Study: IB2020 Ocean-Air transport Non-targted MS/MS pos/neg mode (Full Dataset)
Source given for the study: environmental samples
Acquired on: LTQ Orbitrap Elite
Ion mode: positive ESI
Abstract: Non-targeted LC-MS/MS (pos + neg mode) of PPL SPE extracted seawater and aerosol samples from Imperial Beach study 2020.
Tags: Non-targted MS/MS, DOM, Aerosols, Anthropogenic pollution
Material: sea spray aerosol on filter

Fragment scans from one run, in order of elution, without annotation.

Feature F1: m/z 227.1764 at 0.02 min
tall [> 20 %] | 227.1747 / 100.1115 / 209.1641
short [≤ 5 %] | 199.0747 / 199.1108 / 117.1378 / 185.0597

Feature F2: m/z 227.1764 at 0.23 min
tall [> 20 %] | 227.1746 / 100.1115 / 209.1641
short [≤ 5 %] | 199.0759 / 83.0857 / 167.0698

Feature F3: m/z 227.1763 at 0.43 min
tall [> 20 %] | 227.1747 / 100.1115 / 209.1639
short [≤ 5 %] | 199.0748 / 117.1377 / 209.0589 / 199.1102 / 191.9749 / 120.9821

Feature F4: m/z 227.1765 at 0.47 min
tall [> 20 %] | 227.1750 / 100.1116 / 209.1643
short [≤ 5 %] | 199.0746 / 117.1383 / 155.0852 / 171.0792 / 183.0804

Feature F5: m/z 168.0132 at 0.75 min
tall [> 20 %] | 144.9969
medium [5–20 %] | 130.9812 / 168.0125
short [≤ 5 %] | 153.9968

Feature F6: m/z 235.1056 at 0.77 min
tall [> 20 %] | 235.1053 / 151.0383
medium [5–20 %] | 111.0530 / 131.9736
short [≤ 5 %] | 113.9629 / 217.1212 / 217.1577 / 217.0849 / 189.0903 / 207.1010

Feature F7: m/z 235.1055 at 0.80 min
tall [> 20 %] | 235.1050 / 151.0385
medium [5–20 %] | 111.0532 / 131.9738
short [≤ 5 %] | 217.1585 / 113.9631 / 217.1213 / 217.0851 / 161.0949 / 189.0893

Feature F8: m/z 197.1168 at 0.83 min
tall [> 20 %] | 197.1145 / 179.1059
medium [5–20 %] | 123.0804 / 135.1163 / 137.0595 / 179.0701 / 178.9996 / 151.0747 / 151.1124 / 137.0953

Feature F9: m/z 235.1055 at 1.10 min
tall [> 20 %] | 235.1065 / 151.0385
medium [5–20 %] | 111.0531
short [≤ 5 %] | 217.1575 / 217.1221 / 175.0743 / 217.0846 / 189.1268 / 193.1217 / 175.1470

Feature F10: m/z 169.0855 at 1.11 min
tall [> 20 %] | 169.0846 / 151.0749
medium [5–20 %] | 123.0798 / 141.0543 / 109.0643 / 127.0750 / 141.0909 / 111.0436 / 95.0851
short [≤ 5 %] | 109.0275

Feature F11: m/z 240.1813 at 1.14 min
tall [> 20 %] | 195.1222 / 133.0858 / 113.9534 / 108.0833 / 212.1538 / 159.8373 / 216.8004 / 77.9485 / 75.0148 / 96.8873

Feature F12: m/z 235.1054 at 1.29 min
tall [> 20 %] | 235.1062 / 151.0384
medium [5–20 %] | 111.0530
short [≤ 5 %] | 217.1572 / 217.1216 / 175.1113 / 207.1009 / 175.0748 / 217.0848 / 175.1476

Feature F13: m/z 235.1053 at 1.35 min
tall [> 20 %] | 235.1061 / 151.0383
medium [5–20 %] | 111.0530
short [≤ 5 %] | 217.1206 / 175.0746 / 217.0857 / 217.1579 / 175.1472 / 189.0909 / 207.1011

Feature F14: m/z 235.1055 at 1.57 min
tall [> 20 %] | 235.1061 / 151.0384
medium [5–20 %] | 111.0531
short [≤ 5 %] | 217.1576 / 217.1199 / 217.0859 / 189.1263 / 175.1475 / 175.1111 / 189.0907

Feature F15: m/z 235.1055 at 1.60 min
tall [> 20 %] | 235.1065 / 151.0384
medium [5–20 %] | 111.0531
short [≤ 5 %] | 217.1210 / 217.1583 / 175.1100 / 217.0857 / 189.0909 / 193.1216 / 189.1268

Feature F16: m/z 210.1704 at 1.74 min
tall [> 20 %] | 192.1016 / 186.9639 / 144.9607 / 136.0755 / 192.1364 / 192.0640 / 148.0757 / 187.0049 / 50.0277

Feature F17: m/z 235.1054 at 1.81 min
tall [> 20 %] | 235.1063 / 151.0383
medium [5–20 %] | 111.0529
short [≤ 5 %] | 217.1217 / 217.1591 / 189.0906 / 217.0139 / 175.1115 / 217.0866 / 207.0305

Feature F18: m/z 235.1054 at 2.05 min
tall [> 20 %] | 235.1066 / 151.0384
medium [5–20 %] | 111.0532
short [≤ 5 %] | 217.1230 / 217.1589 / 189.0912 / 193.0865 / 207.1014 / 175.1481 / 175.0747

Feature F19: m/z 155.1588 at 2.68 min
tall [> 20 %] | 155.1586 / 121.0976 / 92.0600
medium [5–20 %] | 91.0537
short [≤ 5 %] | 131.9737

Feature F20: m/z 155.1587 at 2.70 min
tall [> 20 %] | 155.1586 / 121.0976 / 92.0600
medium [5–20 %] | 91.0538
short [≤ 5 %] | 131.9738

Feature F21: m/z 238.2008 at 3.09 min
tall [> 20 %] | 196.1326
medium [5–20 %] | 220.1683 / 150.0905 / 220.0971
short [≤ 5 %] | 220.1337 / 178.1217 / 138.1274 / 192.0992 / 126.8875 / 231.2589

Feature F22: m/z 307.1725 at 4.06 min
tall [> 20 %] | 185.1360 / 307.1729
medium [5–20 %] | 186.1394

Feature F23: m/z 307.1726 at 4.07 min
tall [> 20 %] | 185.1360 / 307.1729
medium [5–20 %] | 186.1394

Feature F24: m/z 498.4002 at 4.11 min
tall [> 20 %] | 453.3421 / 435.3349
medium [5–20 %] | 152.1329 / 214.1848 / 56.0224 / 222.7905 / 455.9921 / 274.3024 / 72.9106 / 157.8612

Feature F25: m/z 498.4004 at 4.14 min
tall [> 20 %] | 453.3423 / 435.3307
medium [5–20 %] | 246.1501 / 184.0740 / 210.1483 / 460.3070
short [≤ 5 %] | 75.9545 / 131.1643 / 264.8882 / 141.1675

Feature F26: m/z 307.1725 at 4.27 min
tall [> 20 %] | 185.1362 / 307.1729
medium [5–20 %] | 186.1395

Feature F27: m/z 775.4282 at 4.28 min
tall [> 20 %] | 775.4267

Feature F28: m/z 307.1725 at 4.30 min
tall [> 20 %] | 185.1361 / 307.1729
medium [5–20 %] | 186.1395

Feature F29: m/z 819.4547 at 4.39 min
tall [> 20 %] | 819.4539
short [≤ 5 %] | 819.5850 / 819.6458

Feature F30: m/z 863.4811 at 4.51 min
tall [> 20 %] | 863.4788

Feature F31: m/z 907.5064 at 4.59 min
tall [> 20 %] | 907.5049
short [≤ 5 %] | 142.9439 / 231.1434 / 578.3990 / 465.1414 / 865.3815 / 720.2878 / 733.7164 / 467.0060 / 137.0875

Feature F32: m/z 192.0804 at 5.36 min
tall [> 20 %] | 192.0800 / 169.0643 / 187.0434
medium [5–20 %] | 178.0381
short [≤ 5 %] | 174.0985 / 146.1036 / 168.9747 / 164.1151 / 97.9780 / 74.0805

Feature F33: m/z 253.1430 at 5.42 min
tall [> 20 %] | 253.1402 / 235.1315 / 193.1214 / 217.1215 / 175.1110 / 207.1366 / 137.0955 / 135.1162
medium [5–20 %] | 189.1266 / 119.0850

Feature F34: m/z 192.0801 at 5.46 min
tall [> 20 %] | 192.0798 / 169.0643
short [≤ 5 %] | 145.0646

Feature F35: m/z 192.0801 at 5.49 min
tall [> 20 %] | 192.0801 / 169.0643
short [≤ 5 %] | 160.0754 / 155.0479 / 145.0637

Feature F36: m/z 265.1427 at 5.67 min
tall [> 20 %] | 265.1407 / 195.0646
medium [5–20 %] | 247.1316 / 219.1370 / 193.0492 / 163.1111 / 201.1264 / 177.0540 / 205.1218 / 159.1163

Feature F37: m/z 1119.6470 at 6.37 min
tall [> 20 %] | 1119.6517 / 551.3032 / 609.3395
medium [5–20 %] | 533.2881 / 979.9045 / 324.9108 / 591.3336 / 345.2780 / 883.3165 / 91.9034

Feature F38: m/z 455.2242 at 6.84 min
tall [> 20 %] | 455.2196
medium [5–20 %] | 211.0932 / 267.1176 / 123.0408 / 197.0768 / 89.0592 / 125.0950 / 137.0955 / 281.1335 / 177.1267

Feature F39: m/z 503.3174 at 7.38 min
tall [> 20 %] | 503.3177
medium [5–20 %] | 503.2225

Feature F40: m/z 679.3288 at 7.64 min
tall [> 20 %] | 679.3254
short [≤ 5 %] | 559.3794 / 237.9204 / 550.4901 / 75.0763 / 107.1387 / 229.0023 / 91.0343 / 136.9951 / 283.9727

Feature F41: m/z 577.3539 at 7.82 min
tall [> 20 %] | 577.3497 / 505.3330
medium [5–20 %] | 506.3361
short [≤ 5 %] | 200.2368

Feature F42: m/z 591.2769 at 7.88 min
tall [> 20 %] | 591.2714
short [≤ 5 %] | 471.3295 / 519.3094

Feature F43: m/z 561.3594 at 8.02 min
tall [> 20 %] | 561.3598

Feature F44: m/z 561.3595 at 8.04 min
tall [> 20 %] | 561.3602

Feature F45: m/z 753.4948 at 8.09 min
tall [> 20 %] | 753.4950

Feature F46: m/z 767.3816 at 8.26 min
tall [> 20 %] | 184.0721 / 294.7014 / 325.7008 / 424.3971 / 147.8279 / 145.1011 / 642.2953 / 298.8326 / 655.7676 / 539.2535

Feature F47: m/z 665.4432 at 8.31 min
tall [> 20 %] | 665.4426
medium [5–20 %] | 664.4246
short [≤ 5 %] | 665.5829

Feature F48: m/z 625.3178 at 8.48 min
tall [> 20 %] | 437.2132 / 625.3119 / 211.0936
medium [5–20 %] | 227.1267 / 415.2330 / 189.1107
short [≤ 5 %] | 423.2693 / 249.1083 / 193.0827 / 451.2264

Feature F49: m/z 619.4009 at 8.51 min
tall [> 20 %] | 619.4009
short [≤ 5 %] | 619.5266 / 619.4861

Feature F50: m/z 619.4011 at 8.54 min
tall [> 20 %] | 619.4002
short [≤ 5 %] | 619.5268

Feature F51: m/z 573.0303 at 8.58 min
tall [> 20 %] | 169.0256 / 124.9994 / 267.0022
medium [5–20 %] | 245.0336 / 343.0092 / 247.0291 / 201.0073 / 143.0103 / 133.0854
short [≤ 5 %] | 89.0595

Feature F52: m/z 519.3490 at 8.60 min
tall [> 20 %] | 519.3513
medium [5–20 %] | 429.2596 / 184.0728 / 303.1923 / 385.2698
short [≤ 5 %] | 501.2775 / 185.0765 / 430.2646 / 239.0879 / 259.1667

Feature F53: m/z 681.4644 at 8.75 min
tall [> 20 %] | 681.4644
medium [5–20 %] | 680.4611

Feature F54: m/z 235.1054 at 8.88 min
tall [> 20 %] | 235.1056 / 151.0387 / 111.0533
short [≤ 5 %] | 152.0420

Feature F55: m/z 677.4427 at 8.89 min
tall [> 20 %] | 677.4418

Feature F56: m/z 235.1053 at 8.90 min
tall [> 20 %] | 235.1055 / 151.0386
medium [5–20 %] | 111.0532
short [≤ 5 %] | 152.0419

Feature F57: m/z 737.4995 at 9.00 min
tall [> 20 %] | 737.4995

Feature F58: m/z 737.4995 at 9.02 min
tall [> 20 %] | 737.4999
short [≤ 5 %] | 737.6127 / 737.6629

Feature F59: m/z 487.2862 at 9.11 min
tall [> 20 %] | 487.2844
short [≤ 5 %] | 469.3239

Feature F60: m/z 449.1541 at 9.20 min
tall [> 20 %] | 426.1383 / 421.1331 / 444.1492 / 403.1219
medium [5–20 %] | 408.1266 / 449.1589 / 257.0627
short [≤ 5 %] | 383.0968 / 243.0463 / 271.0773

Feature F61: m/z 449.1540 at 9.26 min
tall [> 20 %] | 426.1381 / 421.1328 / 444.1491 / 403.1216
medium [5–20 %] | 408.1262 / 449.1599 / 383.0955 / 271.0780
short [≤ 5 %] | 243.0471 / 257.0622

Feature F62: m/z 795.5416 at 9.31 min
tall [> 20 %] | 795.5421

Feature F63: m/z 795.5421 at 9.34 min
tall [> 20 %] | 795.5417

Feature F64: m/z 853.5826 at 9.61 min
tall [> 20 %] | 853.5817
short [≤ 5 %] | 853.7855

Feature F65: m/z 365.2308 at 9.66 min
tall [> 20 %] | 255.1735 / 273.1842 / 219.1373 / 347.2214 / 365.2338 / 329.2102 / 287.1996 / 315.1943 / 297.1838 / 127.0749

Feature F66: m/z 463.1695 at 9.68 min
tall [> 20 %] | 435.1479 / 440.1532 / 458.1642 / 417.1369
medium [5–20 %] | 422.1416 / 397.1098 / 463.1662 / 257.0614 / 389.2290 / 109.1006

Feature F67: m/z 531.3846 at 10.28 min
tall [> 20 %] | 531.3839
short [≤ 5 %] | 411.3064

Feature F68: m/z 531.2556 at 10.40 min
tall [> 20 %] | 531.2568
short [≤ 5 %] | 411.3068 / 451.2980 / 412.3100

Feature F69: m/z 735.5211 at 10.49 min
tall [> 20 %] | 735.5208
short [≤ 5 %] | 735.6323 / 735.6839

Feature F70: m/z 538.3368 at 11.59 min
tall [> 20 %] | 413.3217
short [≤ 5 %] | 199.8522 / 248.8353 / 133.0852 / 418.3289 / 89.0594 / 385.1787 / 486.5242 / 187.7718 / 183.0799

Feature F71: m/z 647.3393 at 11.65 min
tall [> 20 %] | 647.3389
short [≤ 5 %] | 527.3904 / 528.3927

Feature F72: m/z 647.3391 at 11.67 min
tall [> 20 %] | 647.3384
short [≤ 5 %] | 527.3898 / 528.3931

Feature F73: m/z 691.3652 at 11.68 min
tall [> 20 %] | 691.3654
short [≤ 5 %] | 571.4158 / 572.4190

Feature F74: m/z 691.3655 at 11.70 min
tall [> 20 %] | 691.3646
short [≤ 5 %] | 571.4154 / 572.4190

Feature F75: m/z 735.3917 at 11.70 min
tall [> 20 %] | 735.3905
short [≤ 5 %] | 615.4409 / 616.4407

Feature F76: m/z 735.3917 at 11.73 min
tall [> 20 %] | 735.3909
short [≤ 5 %] | 615.4429 / 616.4388

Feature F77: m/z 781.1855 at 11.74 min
tall [> 20 %] | 781.1889
medium [5–20 %] | 99.8918 / 689.6901 / 58.8881 / 116.9101 / 257.2861 / 294.9989 / 301.2799 / 405.4003 / 163.1266

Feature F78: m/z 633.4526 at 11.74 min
tall [> 20 %] | 633.4524
medium [5–20 %] | 633.3253

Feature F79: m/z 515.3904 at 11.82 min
tall [> 20 %] | 515.3896
medium [5–20 %] | 515.2671

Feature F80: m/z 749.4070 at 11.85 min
tall [> 20 %] | 749.4057
medium [5–20 %] | 385.1770 / 386.1800 / 387.1766
short [≤ 5 %] | 629.4624 / 403.1891 / 199.2343 / 472.6748 / 544.4479 / 277.0450

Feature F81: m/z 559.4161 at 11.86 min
tall [> 20 %] | 559.4150
short [≤ 5 %] | 439.3344

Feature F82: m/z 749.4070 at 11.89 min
tall [> 20 %] | 749.4049
medium [5–20 %] | 385.1770 / 386.1801 / 387.1758
short [≤ 5 %] | 629.4545 / 630.4572 / 326.3181 / 374.8416 / 747.5895 / 283.8803

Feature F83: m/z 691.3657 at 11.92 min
tall [> 20 %] | 691.3561
short [≤ 5 %] | 571.4169 / 585.6077 / 344.2391 / 567.4802 / 196.0183 / 249.8999 / 383.1287 / 473.4503 / 601.7286

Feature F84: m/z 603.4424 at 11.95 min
tall [> 20 %] | 603.4416
medium [5–20 %] | 603.3159

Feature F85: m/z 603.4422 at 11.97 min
tall [> 20 %] | 603.4418
short [≤ 5 %] | 399.1907 / 319.3724 / 212.8600 / 243.0289 / 135.1641

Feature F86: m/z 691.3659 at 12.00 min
tall [> 20 %] | 691.3592
short [≤ 5 %] | 571.4114 / 211.0947 / 249.0782 / 572.4260 / 646.2353 / 259.8056 / 680.9821 / 68.8999 / 676.9940

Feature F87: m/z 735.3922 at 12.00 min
tall [> 20 %] | 615.4349 / 410.2394 / 194.1984 / 72.0955 / 122.0490 / 499.9307 / 214.2686 / 173.1719 / 716.5925 / 517.1479

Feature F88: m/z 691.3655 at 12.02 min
tall [> 20 %] | 691.3599
short [≤ 5 %] | 571.4124 / 493.5841 / 681.2430 / 609.6014 / 271.7312 / 312.3495 / 305.0166 / 175.8734 / 80.0155

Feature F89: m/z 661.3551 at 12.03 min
tall [> 20 %] | 661.3542
short [≤ 5 %] | 489.3478 / 541.4007 / 276.3441 / 110.9668 / 405.2181 / 343.3612 / 468.5550 / 152.0270 / 648.6544

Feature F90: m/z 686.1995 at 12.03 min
tall [> 20 %] | 361.0246 / 359.0267 / 360.0277 / 239.0940 / 91.0568 / 357.0659 / 167.0550 / 225.0424 / 355.0691 / 299.0600

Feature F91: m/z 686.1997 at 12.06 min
tall [> 20 %] | 361.0247 / 359.0274 / 360.0278 / 239.0939 / 91.0568 / 167.0543 / 225.0419 / 357.0674 / 355.0688 / 299.0603

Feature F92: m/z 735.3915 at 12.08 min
tall [> 20 %] | 735.3903
short [≤ 5 %] | 385.1721 / 269.1188 / 216.1837 / 267.2995 / 170.9741 / 362.1332 / 389.7579 / 316.0460 / 600.5758

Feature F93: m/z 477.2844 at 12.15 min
tall [> 20 %] | 397.3274 / 409.1985

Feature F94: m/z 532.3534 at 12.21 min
tall [> 20 %] | 375.1703 / 431.2322
medium [5–20 %] | 487.2945 / 319.1047
short [≤ 5 %] | 251.0203 / 105.0002 / 432.7090 / 298.0181 / 121.1000 / 64.9497

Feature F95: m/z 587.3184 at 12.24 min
tall [> 20 %] | 587.3189
short [≤ 5 %] | 569.4869 / 467.3673 / 499.4806 / 166.1724 / 497.7263 / 512.3126 / 142.9381 / 203.1161 / 567.9916

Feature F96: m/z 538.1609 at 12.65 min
tall [> 20 %] | 301.0578 / 299.0602 / 167.0547 / 300.0609 / 346.9728 / 417.0329
medium [5–20 %] | 361.0246 / 385.1769 / 149.0441 / 169.0513

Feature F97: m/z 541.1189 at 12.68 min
tall [> 20 %] | 541.1172
medium [5–20 %] | 371.1613 / 291.9130 / 428.8727
short [≤ 5 %] | 119.0840 / 67.9033

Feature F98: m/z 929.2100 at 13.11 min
tall [> 20 %] | 929.2236
medium [5–20 %] | 468.6602 / 285.7716 / 391.9029 / 591.0118 / 85.0030 / 394.9667 / 119.8780 / 915.9680 / 152.8421

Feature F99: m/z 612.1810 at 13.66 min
tall [> 20 %] | 357.0667 / 355.0688 / 239.0943 / 91.0569 / 299.0608 / 356.0692 / 301.0584 / 167.0549 / 241.0911 / 285.0083

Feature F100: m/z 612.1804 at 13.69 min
tall [> 20 %] | 357.0667 / 355.0687 / 239.0942 / 91.0569 / 299.0609 / 356.0695 / 301.0584 / 167.0549 / 241.0912 / 285.0087
